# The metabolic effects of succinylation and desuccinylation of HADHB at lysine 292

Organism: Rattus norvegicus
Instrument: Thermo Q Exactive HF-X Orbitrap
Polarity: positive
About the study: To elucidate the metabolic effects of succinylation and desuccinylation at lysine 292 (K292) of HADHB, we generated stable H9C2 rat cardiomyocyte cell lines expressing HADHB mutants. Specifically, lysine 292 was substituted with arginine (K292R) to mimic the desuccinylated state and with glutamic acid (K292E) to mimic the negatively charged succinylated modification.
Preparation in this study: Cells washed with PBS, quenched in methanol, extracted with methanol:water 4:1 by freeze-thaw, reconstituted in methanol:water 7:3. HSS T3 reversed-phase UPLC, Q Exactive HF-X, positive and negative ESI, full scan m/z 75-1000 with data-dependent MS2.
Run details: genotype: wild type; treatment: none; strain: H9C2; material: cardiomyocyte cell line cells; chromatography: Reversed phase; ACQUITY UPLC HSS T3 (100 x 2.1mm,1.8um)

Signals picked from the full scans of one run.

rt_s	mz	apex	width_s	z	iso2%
359	395.308	5.9e7	6	1	6
359	807.624	4.0e7	3	1	25
359	342.190	2.3e7	4	1	-
359	145.065	2.0e7	5	-	-
359	376.292	1.9e7	5	-	-
359	341.279	1.7e7	5	1	-
359	824.630	1.1e7	3	-	-
362	244.264	1.4e7	19	-	-
362	240.051	1.0e7	4	-	-
365	83.061	1.9e8	130	1	-
367	172.170	4.4e7	4	1	-
371	297.134	5.7e7	5	1	-
371	133.065	1.6e7	5	1	-
371	431.205	1.5e7	5	1	-
373	235.169	1.9e7	6	1	-
373	253.180	1.8e7	4	1	-
373	415.212	1.5e7	4	-	-
373	270.207	1.0e7	4	1	-
374	302.306	4.1e7	8	1	2
375	303.174	1.9e7	6	1	8
376	403.360	3.8e7	16	1	4
378	327.008	3.1e7	5	1	95
378	436.227	2.2e7	5	1	-
378	98.984	1.8e7	8	-	-
378	140.011	1.3e7	8	-	-
378	331.002	1.1e7	5	1	-
381	310.164	1.5e8	6	1	2
381	431.205	1.8e7	5	1	-
381	133.065	1.6e7	7	1	-
381	746.567	1.5e7	4	-	-
382	178.123	2.1e7	5	1	-
382	203.107	1.4e7	5	-	-
383	293.139	3.3e8	5	1	2
383	145.065	2.3e8	5	1	-
383	468.309	9.8e7	6	1	4
383	233.118	4.9e7	3	1	-
383	163.075	4.5e7	5	1	4
383	205.086	4.1e7	5	1	-
383	205.123	3.1e7	4	1	-
383	315.119	2.6e7	5	1	-
